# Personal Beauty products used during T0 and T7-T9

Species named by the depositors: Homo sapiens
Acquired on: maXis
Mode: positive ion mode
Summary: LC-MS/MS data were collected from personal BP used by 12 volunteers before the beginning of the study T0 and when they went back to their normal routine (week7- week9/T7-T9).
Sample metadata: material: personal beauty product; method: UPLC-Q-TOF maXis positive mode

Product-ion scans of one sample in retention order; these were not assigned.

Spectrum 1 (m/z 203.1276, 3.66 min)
mz:203.124 ab:100 | mz:139.111 ab:48 | mz:185.116 ab:44 | mz:97.101 ab:41 | mz:159.114 ab:39 | mz:186.993 ab:38 | mz:164.105 ab:36 | mz:200.095 ab:35 | mz:77.048 ab:34 | mz:186.830 ab:32 | mz:132.972 ab:29 | mz:183.085 ab:28 | mz:111.113 ab:28 | mz:186.966 ab:25 | mz:196.153 ab:25 | mz:90.976 ab:21 | mz:93.072 ab:19 | mz:184.071 ab:18 | mz:121.102 ab:18 | mz:157.049 ab:17 | mz:166.174 ab:15 | mz:110.024 ab:14

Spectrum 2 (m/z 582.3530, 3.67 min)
mz:89.059 ab:100 | mz:177.112 ab:80 | mz:133.088 ab:66 | mz:155.098 ab:51 | mz:347.177 ab:46 | mz:102.068 ab:44 | mz:221.136 ab:43 | mz:157.089 ab:38 | mz:164.102 ab:38 | mz:265.164 ab:37 | mz:131.069 ab:37 | mz:178.116 ab:37 | mz:316.168 ab:37 | mz:381.024 ab:35 | mz:580.840 ab:35 | mz:193.049 ab:34 | mz:348.946 ab:34 | mz:397.187 ab:34 | mz:199.124 ab:33 | mz:374.883 ab:32 | mz:582.346 ab:30 | mz:299.101 ab:30

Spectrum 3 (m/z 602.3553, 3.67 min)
mz:210.114 ab:100 | mz:177.111 ab:85 | mz:89.058 ab:70 | mz:221.135 ab:69 | mz:485.247 ab:58 | mz:591.373 ab:58 | mz:526.988 ab:56 | mz:254.142 ab:53 | mz:590.894 ab:50 | mz:602.362 ab:49 | mz:298.160 ab:48 | mz:470.696 ab:48 | mz:274.183 ab:47 | mz:337.105 ab:46 | mz:131.074 ab:45 | mz:340.714 ab:45 | mz:292.298 ab:44 | mz:133.086 ab:42 | mz:242.079 ab:42 | mz:343.125 ab:42 | mz:600.290 ab:42 | mz:124.082 ab:41

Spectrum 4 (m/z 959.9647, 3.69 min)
mz:959.967 ab:100 | mz:84.059 ab:59 | mz:451.486 ab:56 | mz:859.539 ab:50 | mz:595.041 ab:46 | mz:254.112 ab:44 | mz:647.905 ab:42 | mz:711.068 ab:38 | mz:683.899 ab:36 | mz:726.799 ab:36 | mz:828.067 ab:36 | mz:776.461 ab:34 | mz:214.147 ab:33 | mz:906.314 ab:31 | mz:704.125 ab:30 | mz:713.206 ab:29 | mz:326.114 ab:28 | mz:752.076 ab:28 | mz:784.965 ab:28 | mz:957.980 ab:24 | mz:437.176 ab:23 | mz:467.260 ab:23

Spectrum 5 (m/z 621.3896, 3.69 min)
mz:615.852 ab:100 | mz:133.084 ab:97 | mz:101.065 ab:76 | mz:274.176 ab:73 | mz:614.774 ab:69 | mz:442.245 ab:64 | mz:612.877 ab:64 | mz:422.246 ab:62 | mz:135.034 ab:58 | mz:210.910 ab:58 | mz:188.104 ab:57 | mz:221.831 ab:56 | mz:292.182 ab:55 | mz:613.392 ab:55 | mz:621.382 ab:54 | mz:177.136 ab:53 | mz:144.072 ab:52 | mz:612.917 ab:52 | mz:613.873 ab:51 | mz:177.112 ab:50 | mz:348.214 ab:50 | mz:437.226 ab:50

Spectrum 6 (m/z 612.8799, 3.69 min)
mz:133.085 ab:100 | mz:89.056 ab:66 | mz:155.099 ab:63 | mz:164.115 ab:57 | mz:177.117 ab:53 | mz:253.162 ab:52 | mz:199.125 ab:48 | mz:276.152 ab:46 | mz:102.067 ab:45 | mz:117.918 ab:45 | mz:604.354 ab:44 | mz:243.150 ab:43 | mz:295.686 ab:42 | mz:397.231 ab:40 | mz:483.785 ab:40 | mz:342.985 ab:40 | mz:604.388 ab:40 | mz:265.162 ab:39 | mz:611.319 ab:38 | mz:569.360 ab:37 | mz:527.294 ab:37 | mz:327.201 ab:36

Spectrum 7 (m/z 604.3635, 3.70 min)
mz:177.110 ab:100 | mz:133.087 ab:89 | mz:602.354 ab:67 | mz:89.062 ab:58 | mz:147.061 ab:49 | mz:582.374 ab:49 | mz:102.064 ab:48 | mz:243.166 ab:48 | mz:117.095 ab:48 | mz:103.074 ab:44 | mz:262.096 ab:43 | mz:297.820 ab:41 | mz:245.138 ab:39 | mz:487.022 ab:36 | mz:431.046 ab:35 | mz:221.138 ab:34 | mz:134.086 ab:33 | mz:289.166 ab:33 | mz:327.188 ab:33 | mz:354.973 ab:33 | mz:415.257 ab:33 | mz:537.039 ab:33

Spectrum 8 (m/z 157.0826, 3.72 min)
mz:157.083 ab:100 | mz:121.099 ab:43 | mz:110.099 ab:42 | mz:130.017 ab:34

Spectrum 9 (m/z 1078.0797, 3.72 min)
mz:157.083 ab:100 | mz:158.084 ab:30 | mz:156.989 ab:19 | mz:239.149 ab:19 | mz:277.133 ab:18 | mz:457.211 ab:18 | mz:493.960 ab:18 | mz:766.416 ab:18 | mz:154.093 ab:17 | mz:944.006 ab:17 | mz:177.109 ab:16 | mz:886.428 ab:15 | mz:865.880 ab:14 | mz:168.035 ab:13 | mz:295.136 ab:13 | mz:352.811 ab:13 | mz:465.190 ab:12 | mz:879.092 ab:12 | mz:644.750 ab:11 | mz:989.793 ab:11 | mz:337.926 ab:11 | mz:734.353 ab:11

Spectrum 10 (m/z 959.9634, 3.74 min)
mz:959.950 ab:100 | mz:661.179 ab:45 | mz:807.453 ab:36 | mz:957.978 ab:35 | mz:757.723 ab:33 | mz:472.478 ab:32 | mz:436.918 ab:31 | mz:897.036 ab:31 | mz:469.032 ab:29 | mz:611.446 ab:29 | mz:944.820 ab:29 | mz:584.890 ab:28 | mz:807.153 ab:27 | mz:828.369 ab:27 | mz:601.898 ab:26 | mz:713.955 ab:25 | mz:484.782 ab:22 | mz:670.855 ab:22 | mz:335.901 ab:22 | mz:466.134 ab:21 | mz:162.991 ab:7 | mz:714.204 ab:5

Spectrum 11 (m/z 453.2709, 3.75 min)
mz:177.113 ab:100 | mz:210.118 ab:82 | mz:133.086 ab:49 | mz:146.092 ab:32 | mz:152.061 ab:29 | mz:209.051 ab:29 | mz:276.159 ab:29 | mz:439.911 ab:29 | mz:243.163 ab:28 | mz:207.064 ab:28 | mz:161.063 ab:26 | mz:124.084 ab:25 | mz:175.099 ab:25 | mz:327.195 ab:25 | mz:195.137 ab:25 | mz:144.077 ab:24 | mz:277.087 ab:24 | mz:117.088 ab:23 | mz:257.138 ab:23 | mz:189.040 ab:22 | mz:280.153 ab:22 | mz:166.092 ab:22

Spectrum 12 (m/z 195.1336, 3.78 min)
mz:195.136 ab:100 | mz:155.141 ab:26 | mz:133.090 ab:20 | mz:96.928 ab:17 | mz:191.109 ab:16 | mz:147.985 ab:15 | mz:121.025 ab:14 | mz:176.935 ab:14 | mz:153.997 ab:14 | mz:136.075 ab:13 | mz:158.968 ab:12 | mz:135.834 ab:11 | mz:179.091 ab:8 | mz:156.056 ab:7 | mz:176.016 ab:7 | mz:155.057 ab:5

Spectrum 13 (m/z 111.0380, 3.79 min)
mz:99.012 ab:100 | mz:96.012 ab:99 | mz:87.004 ab:97 | mz:97.031 ab:89 | mz:98.027 ab:86 | mz:88.029 ab:85 | mz:90.985 ab:61 | mz:98.076 ab:35 | mz:79.017 ab:21

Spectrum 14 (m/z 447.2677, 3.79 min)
mz:133.084 ab:100 | mz:177.112 ab:60 | mz:124.082 ab:35 | mz:387.868 ab:35 | mz:99.043 ab:33 | mz:102.067 ab:32 | mz:168.104 ab:31 | mz:304.197 ab:31 | mz:395.244 ab:30 | mz:181.076 ab:30 | mz:438.944 ab:29 | mz:146.091 ab:27 | mz:257.144 ab:27 | mz:267.164 ab:26 | mz:250.940 ab:25 | mz:362.927 ab:25 | mz:115.081 ab:23 | mz:275.125 ab:23 | mz:83.980 ab:23 | mz:157.987 ab:23 | mz:385.054 ab:23 | mz:382.888 ab:22

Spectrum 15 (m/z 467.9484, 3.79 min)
mz:133.085 ab:100 | mz:177.110 ab:47 | mz:225.807 ab:36 | mz:89.058 ab:34 | mz:102.063 ab:32 | mz:188.098 ab:32 | mz:164.100 ab:31 | mz:144.072 ab:30 | mz:235.785 ab:28 | mz:349.179 ab:27 | mz:372.235 ab:27 | mz:155.103 ab:26 | mz:199.129 ab:26 | mz:232.121 ab:26 | mz:278.094 ab:26 | mz:210.895 ab:25 | mz:212.848 ab:25 | mz:239.162 ab:25 | mz:377.029 ab:25 | mz:168.109 ab:24 | mz:178.111 ab:24 | mz:380.849 ab:23

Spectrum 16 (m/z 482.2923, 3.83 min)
mz:133.084 ab:100 | mz:177.114 ab:74 | mz:155.100 ab:57 | mz:199.122 ab:56 | mz:89.059 ab:50 | mz:102.066 ab:43 | mz:188.104 ab:35 | mz:265.166 ab:29 | mz:287.178 ab:28 | mz:221.136 ab:24 | mz:213.789 ab:23 | mz:474.947 ab:23 | mz:87.050 ab:23 | mz:168.107 ab:23 | mz:181.014 ab:22 | mz:231.114 ab:22 | mz:285.839 ab:21 | mz:146.088 ab:21 | mz:424.008 ab:21 | mz:164.100 ab:21 | mz:269.114 ab:21 | mz:467.978 ab:20

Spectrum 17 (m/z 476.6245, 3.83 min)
mz:177.111 ab:100 | mz:133.085 ab:77 | mz:80.052 ab:48 | mz:199.126 ab:46 | mz:243.154 ab:44 | mz:135.100 ab:43 | mz:207.975 ab:40 | mz:102.065 ab:38 | mz:311.799 ab:38 | mz:131.074 ab:35 | mz:113.059 ab:32 | mz:447.848 ab:31 | mz:306.967 ab:30 | mz:90.060 ab:30 | mz:156.096 ab:30 | mz:434.835 ab:30 | mz:159.101 ab:29 | mz:222.139 ab:29 | mz:89.057 ab:29 | mz:164.107 ab:29 | mz:284.184 ab:29 | mz:188.101 ab:27

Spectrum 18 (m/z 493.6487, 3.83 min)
mz:177.113 ab:100 | mz:89.057 ab:91 | mz:188.101 ab:69 | mz:133.086 ab:68 | mz:221.141 ab:65 | mz:414.269 ab:48 | mz:134.094 ab:46 | mz:102.065 ab:46 | mz:283.176 ab:45 | mz:265.165 ab:44 | mz:419.912 ab:44 | mz:201.106 ab:42 | mz:89.075 ab:42 | mz:126.040 ab:40 | mz:491.281 ab:40 | mz:124.080 ab:39 | mz:199.123 ab:39 | mz:146.094 ab:38 | mz:247.088 ab:38 | mz:252.154 ab:38 | mz:240.125 ab:37 | mz:87.044 ab:36

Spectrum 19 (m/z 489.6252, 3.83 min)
mz:177.107 ab:100 | mz:89.062 ab:73 | mz:155.099 ab:54 | mz:199.128 ab:51 | mz:133.081 ab:49 | mz:247.823 ab:42 | mz:351.207 ab:40 | mz:217.119 ab:37 | mz:205.087 ab:35 | mz:232.131 ab:35 | mz:287.177 ab:35 | mz:114.062 ab:33 | mz:387.125 ab:32 | mz:199.095 ab:32 | mz:243.146 ab:31 | mz:265.169 ab:30 | mz:117.086 ab:30 | mz:144.072 ab:29 | mz:358.141 ab:28 | mz:433.149 ab:27 | mz:168.102 ab:26 | mz:164.102 ab:26

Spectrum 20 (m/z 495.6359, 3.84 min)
mz:89.059 ab:100 | mz:133.085 ab:80 | mz:254.142 ab:45 | mz:177.109 ab:43 | mz:235.795 ab:32 | mz:178.119 ab:32 | mz:198.952 ab:26 | mz:491.595 ab:26 | mz:221.136 ab:25 | mz:144.079 ab:25 | mz:155.094 ab:25 | mz:222.023 ab:25 | mz:355.242 ab:25 | mz:134.086 ab:24 | mz:283.166 ab:24 | mz:300.195 ab:24 | mz:398.250 ab:24 | mz:210.119 ab:24 | mz:358.882 ab:22 | mz:386.218 ab:22 | mz:168.107 ab:21 | mz:262.905 ab:21

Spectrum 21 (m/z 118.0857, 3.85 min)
mz:118.086 ab:100 | mz:113.968 ab:12

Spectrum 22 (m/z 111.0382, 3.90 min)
mz:98.512 ab:100 | mz:99.529 ab:42 | mz:89.505 ab:37 | mz:88.003 ab:35 | mz:99.509 ab:35 | mz:99.011 ab:19

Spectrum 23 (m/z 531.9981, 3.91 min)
mz:89.057 ab:100 | mz:133.085 ab:93 | mz:124.082 ab:54 | mz:177.106 ab:50 | mz:188.104 ab:33 | mz:175.091 ab:33 | mz:166.087 ab:31 | mz:199.122 ab:29 | mz:175.807 ab:29 | mz:221.154 ab:28 | mz:256.160 ab:28 | mz:276.188 ab:28 | mz:298.166 ab:28 | mz:111.073 ab:27 | mz:244.150 ab:27 | mz:238.173 ab:26 | mz:117.088 ab:26 | mz:243.150 ab:26 | mz:146.091 ab:25 | mz:113.060 ab:25 | mz:232.137 ab:25 | mz:507.986 ab:25

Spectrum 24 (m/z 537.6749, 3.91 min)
mz:124.082 ab:100 | mz:177.113 ab:98 | mz:168.110 ab:75 | mz:89.057 ab:74 | mz:133.085 ab:74 | mz:190.119 ab:68 | mz:102.071 ab:67 | mz:155.098 ab:61 | mz:221.141 ab:56 | mz:533.973 ab:56 | mz:265.162 ab:46 | mz:199.125 ab:44 | mz:188.099 ab:43 | mz:210.111 ab:42 | mz:533.672 ab:37 | mz:260.047 ab:37 | mz:506.280 ab:37 | mz:353.114 ab:36 | mz:476.146 ab:36 | mz:146.094 ab:35 | mz:352.203 ab:34 | mz:366.226 ab:34

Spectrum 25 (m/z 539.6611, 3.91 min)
mz:177.110 ab:100 | mz:133.084 ab:70 | mz:199.122 ab:55 | mz:221.136 ab:46 | mz:89.058 ab:43 | mz:498.490 ab:41 | mz:507.493 ab:39 | mz:168.102 ab:35 | mz:153.898 ab:34 | mz:532.332 ab:34 | mz:102.064 ab:32 | mz:219.112 ab:32 | mz:205.141 ab:29 | mz:133.114 ab:28 | mz:235.810 ab:28 | mz:442.492 ab:28 | mz:534.338 ab:28 | mz:241.810 ab:28 | mz:124.079 ab:27 | mz:146.090 ab:27 | mz:245.138 ab:27 | mz:270.839 ab:27

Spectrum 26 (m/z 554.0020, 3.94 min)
mz:133.086 ab:100 | mz:177.110 ab:82 | mz:243.146 ab:73 | mz:199.124 ab:59 | mz:155.097 ab:47 | mz:221.138 ab:45 | mz:89.061 ab:43 | mz:274.187 ab:30 | mz:437.263 ab:29 | mz:309.169 ab:28 | mz:546.660 ab:28 | mz:102.067 ab:27 | mz:283.176 ab:27 | mz:190.119 ab:26 | mz:550.305 ab:26 | mz:548.669 ab:26 | mz:300.846 ab:25 | mz:91.073 ab:24 | mz:210.117 ab:24 | mz:232.129 ab:24 | mz:124.080 ab:24 | mz:111.073 ab:23

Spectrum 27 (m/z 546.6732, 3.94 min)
mz:221.138 ab:100 | mz:155.101 ab:86 | mz:526.988 ab:85 | mz:124.076 ab:83 | mz:133.083 ab:77 | mz:102.067 ab:73 | mz:199.126 ab:70 | mz:285.842 ab:64 | mz:254.151 ab:63 | mz:385.144 ab:59 | mz:164.100 ab:57 | mz:250.222 ab:56 | mz:210.122 ab:56 | mz:509.165 ab:55 | mz:188.101 ab:52 | mz:146.091 ab:51 | mz:144.074 ab:46 | mz:265.169 ab:46 | mz:115.963 ab:45 | mz:131.064 ab:45 | mz:177.111 ab:45 | mz:238.919 ab:41

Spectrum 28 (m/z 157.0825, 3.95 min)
mz:157.084 ab:100 | mz:135.043 ab:39 | mz:86.719 ab:37 | mz:137.540 ab:35 | mz:110.775 ab:29 | mz:127.437 ab:14 | mz:91.056 ab:13

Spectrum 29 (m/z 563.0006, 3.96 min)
mz:177.109 ab:100 | mz:133.087 ab:74 | mz:89.059 ab:60 | mz:124.081 ab:39 | mz:221.136 ab:39 | mz:199.122 ab:25 | mz:102.066 ab:23 | mz:265.161 ab:23 | mz:144.080 ab:19 | mz:317.183 ab:17 | mz:283.181 ab:17 | mz:154.886 ab:15 | mz:111.073 ab:14 | mz:190.119 ab:14 | mz:507.488 ab:14 | mz:287.172 ab:13 | mz:91.073 ab:13 | mz:234.143 ab:13 | mz:166.087 ab:13 | mz:413.258 ab:13 | mz:446.726 ab:12 | mz:449.790 ab:12

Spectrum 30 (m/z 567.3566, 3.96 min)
mz:133.083 ab:100 | mz:177.111 ab:77 | mz:199.124 ab:55 | mz:102.067 ab:43 | mz:89.059 ab:40 | mz:87.041 ab:34 | mz:243.155 ab:34 | mz:124.080 ab:30 | mz:146.093 ab:25 | mz:265.167 ab:24 | mz:221.141 ab:23 | mz:133.109 ab:23 | mz:134.088 ab:22 | mz:329.869 ab:21 | mz:175.094 ab:20 | mz:144.070 ab:19 | mz:155.094 ab:19 | mz:135.089 ab:18 | mz:132.077 ab:15 | mz:190.116 ab:15 | mz:80.054 ab:15 | mz:151.097 ab:15

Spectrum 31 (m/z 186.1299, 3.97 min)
mz:181.130 ab:100 | mz:163.115 ab:89 | mz:115.062 ab:65 | mz:169.116 ab:58 | mz:127.083 ab:49 | mz:161.990 ab:47 | mz:99.065 ab:46 | mz:143.977 ab:46 | mz:173.043 ab:46 | mz:165.117 ab:46 | mz:145.102 ab:43 | mz:100.059 ab:39 | mz:143.955 ab:38 | mz:169.028 ab:36

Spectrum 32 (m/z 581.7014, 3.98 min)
mz:133.085 ab:100 | mz:155.098 ab:57 | mz:199.123 ab:43 | mz:89.060 ab:40 | mz:146.095 ab:40 | mz:124.080 ab:35 | mz:168.102 ab:24 | mz:102.068 ab:24 | mz:117.090 ab:24 | mz:221.142 ab:24 | mz:243.157 ab:23 | mz:177.113 ab:21 | mz:577.668 ab:20 | mz:317.713 ab:17 | mz:168.143 ab:17 | mz:105.057 ab:16 | mz:111.074 ab:15 | mz:567.286 ab:15 | mz:570.694 ab:15 | mz:314.861 ab:15 | mz:87.041 ab:15 | mz:190.119 ab:14

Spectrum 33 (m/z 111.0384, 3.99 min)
mz:87.003 ab:100 | mz:88.022 ab:54 | mz:99.014 ab:49 | mz:96.007 ab:36 | mz:109.039 ab:35 | mz:111.041 ab:32 | mz:97.029 ab:30 | mz:79.016 ab:25 | mz:100.850 ab:7

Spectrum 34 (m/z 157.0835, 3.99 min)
mz:157.082 ab:100 | mz:139.983 ab:33 | mz:97.986 ab:25

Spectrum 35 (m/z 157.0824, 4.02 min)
mz:157.085 ab:100 | mz:81.994 ab:31 | mz:115.057 ab:23 | mz:148.945 ab:18 | mz:146.964 ab:17

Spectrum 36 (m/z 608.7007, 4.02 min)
mz:177.110 ab:100 | mz:133.086 ab:81 | mz:199.124 ab:62 | mz:89.058 ab:58 | mz:221.137 ab:57 | mz:124.079 ab:42 | mz:243.150 ab:35 | mz:265.163 ab:33 | mz:102.064 ab:31 | mz:155.099 ab:27 | mz:503.317 ab:19 | mz:166.095 ab:19 | mz:219.124 ab:18 | mz:438.070 ab:17 | mz:270.842 ab:16 | mz:134.086 ab:15 | mz:252.160 ab:15 | mz:168.105 ab:15 | mz:178.116 ab:15 | mz:212.133 ab:15 | mz:87.041 ab:14 | mz:111.071 ab:14

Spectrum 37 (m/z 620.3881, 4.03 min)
mz:177.110 ab:100 | mz:133.085 ab:82 | mz:155.097 ab:82 | mz:232.134 ab:78 | mz:124.080 ab:67 | mz:243.152 ab:59 | mz:144.076 ab:59 | mz:199.123 ab:50 | mz:89.059 ab:49 | mz:87.043 ab:48 | mz:364.224 ab:37 | mz:447.062 ab:36 | mz:188.106 ab:35 | mz:279.830 ab:35 | mz:102.065 ab:35 | mz:276.165 ab:34 | mz:142.094 ab:33 | mz:166.089 ab:33 | mz:271.168 ab:32 | mz:111.071 ab:32 | mz:182.070 ab:31 | mz:600.032 ab:29

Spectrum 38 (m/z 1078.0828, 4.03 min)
mz:157.082 ab:100 | mz:158.083 ab:22 | mz:836.866 ab:17 | mz:187.055 ab:16 | mz:157.044 ab:15 | mz:534.738 ab:14 | mz:159.066 ab:13 | mz:468.959 ab:12 | mz:270.061 ab:11 | mz:720.573 ab:11 | mz:872.268 ab:11 | mz:912.831 ab:10 | mz:562.847 ab:10 | mz:735.297 ab:10 | mz:1052.901 ab:10 | mz:154.091 ab:10 | mz:876.836 ab:10 | mz:883.749 ab:10 | mz:943.976 ab:10 | mz:414.905 ab:9 | mz:958.706 ab:9 | mz:781.193 ab:9

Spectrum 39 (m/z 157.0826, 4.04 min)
mz:157.083 ab:100 | mz:155.042 ab:21 | mz:151.038 ab:20 | mz:145.028 ab:19 | mz:146.962 ab:19

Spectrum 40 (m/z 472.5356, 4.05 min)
mz:124.078 ab:100 | mz:133.084 ab:92 | mz:177.113 ab:84 | mz:89.058 ab:77 | mz:155.100 ab:35 | mz:199.126 ab:31 | mz:102.067 ab:31 | mz:102.047 ab:30 | mz:166.087 ab:30 | mz:168.109 ab:30 | mz:219.118 ab:29 | mz:243.148 ab:28 | mz:266.157 ab:28 | mz:300.195 ab:28 | mz:101.057 ab:27 | mz:111.072 ab:26 | mz:357.223 ab:25 | mz:327.195 ab:24 | mz:80.054 ab:23 | mz:222.136 ab:23 | mz:221.139 ab:22 | mz:134.084 ab:21

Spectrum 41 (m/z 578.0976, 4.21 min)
mz:177.111 ab:100 | mz:133.084 ab:77 | mz:221.138 ab:46 | mz:87.042 ab:38 | mz:89.057 ab:35 | mz:199.126 ab:35 | mz:124.077 ab:34 | mz:117.090 ab:27 | mz:102.069 ab:25 | mz:555.691 ab:22 | mz:320.933 ab:21 | mz:568.502 ab:20 | mz:255.165 ab:20 | mz:250.817 ab:19 | mz:146.092 ab:18 | mz:377.926 ab:18 | mz:331.185 ab:18 | mz:131.074 ab:17 | mz:174.075 ab:17 | mz:243.150 ab:17 | mz:576.541 ab:17 | mz:231.919 ab:16

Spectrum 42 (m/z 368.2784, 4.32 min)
mz:219.173 ab:100 | mz:150.113 ab:90 | mz:368.280 ab:39 | mz:220.177 ab:23 | mz:151.115 ab:12 | mz:221.180 ab:11 | mz:151.136 ab:9 | mz:203.139 ab:9 | mz:293.220 ab:8 | mz:303.910 ab:7 | mz:223.106 ab:7 | mz:132.100 ab:7 | mz:83.083 ab:7 | mz:154.029 ab:7 | mz:157.084 ab:7 | mz:117.002 ab:6 | mz:147.121 ab:6 | mz:168.040 ab:6 | mz:344.205 ab:6 | mz:304.943 ab:6 | mz:344.175 ab:6 | mz:346.244 ab:6

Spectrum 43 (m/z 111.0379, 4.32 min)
mz:88.020 ab:100 | mz:100.031 ab:83 | mz:99.014 ab:77 | mz:87.003 ab:70 | mz:90.002 ab:50 | mz:99.105 ab:12

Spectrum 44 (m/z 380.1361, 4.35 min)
mz:176.983 ab:100 | mz:299.097 ab:65 | mz:375.069 ab:47 | mz:231.017 ab:42 | mz:213.002 ab:35 | mz:351.035 ab:32 | mz:140.039 ab:29 | mz:300.102 ab:26 | mz:133.087 ab:24 | mz:219.101 ab:23 | mz:315.009 ab:23 | mz:350.102 ab:23 | mz:297.271 ab:23 | mz:353.099 ab:22 | mz:245.191 ab:21 | mz:287.114 ab:21 | mz:362.099 ab:21 | mz:232.079 ab:20 | mz:235.017 ab:20 | mz:181.098 ab:20 | mz:308.108 ab:20 | mz:341.099 ab:20

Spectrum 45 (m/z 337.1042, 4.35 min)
mz:337.105 ab:100 | mz:116.944 ab:76 | mz:186.070 ab:66 | mz:100.968 ab:63 | mz:152.103 ab:62 | mz:284.154 ab:49 | mz:319.773 ab:46 | mz:221.074 ab:44 | mz:178.969 ab:42 | mz:193.970 ab:40 | mz:273.101 ab:40 | mz:281.153 ab:40 | mz:194.045 ab:39 | mz:319.268 ab:39 | mz:315.108 ab:37 | mz:295.980 ab:36 | mz:227.088 ab:35 | mz:305.120 ab:33 | mz:292.125 ab:32 | mz:320.164 ab:22 | mz:309.900 ab:21 | mz:173.844 ab:5

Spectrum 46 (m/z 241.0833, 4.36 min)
mz:213.007 ab:100 | mz:121.027 ab:97 | mz:194.996 ab:89 | mz:139.038 ab:63 | mz:231.016 ab:56 | mz:218.072 ab:38 | mz:176.984 ab:35 | mz:181.086 ab:33 | mz:214.002 ab:33 | mz:177.014 ab:33 | mz:183.171 ab:31 | mz:215.021 ab:30 | mz:205.161 ab:30 | mz:227.073 ab:30 | mz:196.002 ab:28 | mz:201.205 ab:27 | mz:148.007 ab:23 | mz:214.994 ab:22 | mz:235.023 ab:22 | mz:203.062 ab:19 | mz:215.056 ab:13 | mz:202.940 ab:12

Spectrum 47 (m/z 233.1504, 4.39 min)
mz:233.147 ab:100 | mz:222.065 ab:13 | mz:140.994 ab:10 | mz:109.100 ab:8 | mz:199.135 ab:8 | mz:214.930 ab:7

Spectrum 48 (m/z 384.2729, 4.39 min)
mz:219.173 ab:100 | mz:166.108 ab:60 | mz:384.276 ab:55 | mz:220.179 ab:32 | mz:331.210 ab:18 | mz:367.220 ab:18 | mz:233.150 ab:16 | mz:368.856 ab:16 | mz:123.962 ab:16 | mz:298.239 ab:16 | mz:203.138 ab:15 | mz:365.279 ab:15 | mz:167.106 ab:15 | mz:179.107 ab:15 | mz:173.100 ab:14 | mz:273.029 ab:14 | mz:192.053 ab:13 | mz:221.180 ab:12 | mz:118.089 ab:12 | mz:359.173 ab:12 | mz:203.028 ab:11 | mz:311.273 ab:11

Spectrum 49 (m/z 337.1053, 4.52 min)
mz:295.131 ab:100 | mz:101.059 ab:88 | mz:319.281 ab:88 | mz:151.092 ab:85 | mz:163.106 ab:83 | mz:157.027 ab:80 | mz:297.105 ab:70 | mz:299.108 ab:65 | mz:277.015 ab:56 | mz:268.094 ab:53 | mz:314.135 ab:52 | mz:318.246 ab:44 | mz:277.124 ab:36 | mz:295.222 ab:35 | mz:234.959 ab:27

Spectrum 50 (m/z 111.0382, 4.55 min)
mz:99.011 ab:100 | mz:82.022 ab:73 | mz:100.028 ab:61 | mz:88.024 ab:55 | mz:97.026 ab:49 | mz:87.001 ab:45 | mz:79.015 ab:43 | mz:99.965 ab:24

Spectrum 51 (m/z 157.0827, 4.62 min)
mz:157.083 ab:100 | mz:134.552 ab:18 | mz:153.556 ab:17 | mz:125.548 ab:15 | mz:155.043 ab:15 | mz:101.736 ab:13

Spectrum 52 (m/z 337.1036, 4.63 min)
mz:337.103 ab:100 | mz:190.912 ab:32 | mz:199.070 ab:24 | mz:335.177 ab:23 | mz:257.144 ab:21 | mz:283.193 ab:17 | mz:298.208 ab:13 | mz:301.102 ab:13 | mz:285.177 ab:12

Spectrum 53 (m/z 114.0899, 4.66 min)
mz:114.091 ab:100 | mz:106.009 ab:25 | mz:96.078 ab:24

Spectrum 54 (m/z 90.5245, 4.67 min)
mz:79.017 ab:100 | mz:88.024 ab:90 | mz:88.356 ab:15 | mz:88.690 ab:9

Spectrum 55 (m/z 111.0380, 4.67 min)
mz:98.511 ab:100 | mz:99.531 ab:32 | mz:87.004 ab:30 | mz:81.519 ab:29 | mz:89.509 ab:29 | mz:107.516 ab:28 | mz:100.527 ab:24 | mz:100.349 ab:24 | mz:90.525 ab:22 | mz:99.010 ab:21 | mz:97.026 ab:20 | mz:90.538 ab:7 | mz:98.725 ab:5

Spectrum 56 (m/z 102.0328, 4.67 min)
mz:97.027 ab:100 | mz:88.023 ab:75 | mz:88.008 ab:57 | mz:100.035 ab:48 | mz:88.090 ab:25

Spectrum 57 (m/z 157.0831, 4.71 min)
mz:157.083 ab:100 | mz:133.983 ab:28 | mz:105.031 ab:26 | mz:98.984 ab:23 | mz:154.113 ab:20

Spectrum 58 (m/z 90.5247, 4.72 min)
mz:78.361 ab:100 | mz:88.020 ab:90

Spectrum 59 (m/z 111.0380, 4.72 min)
mz:97.027 ab:100 | mz:87.002 ab:59 | mz:88.020 ab:32 | mz:79.013 ab:29 | mz:99.012 ab:26 | mz:96.006 ab:5 | mz:108.016 ab:5

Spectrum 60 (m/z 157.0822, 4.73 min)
mz:157.082 ab:100 | mz:95.979 ab:29
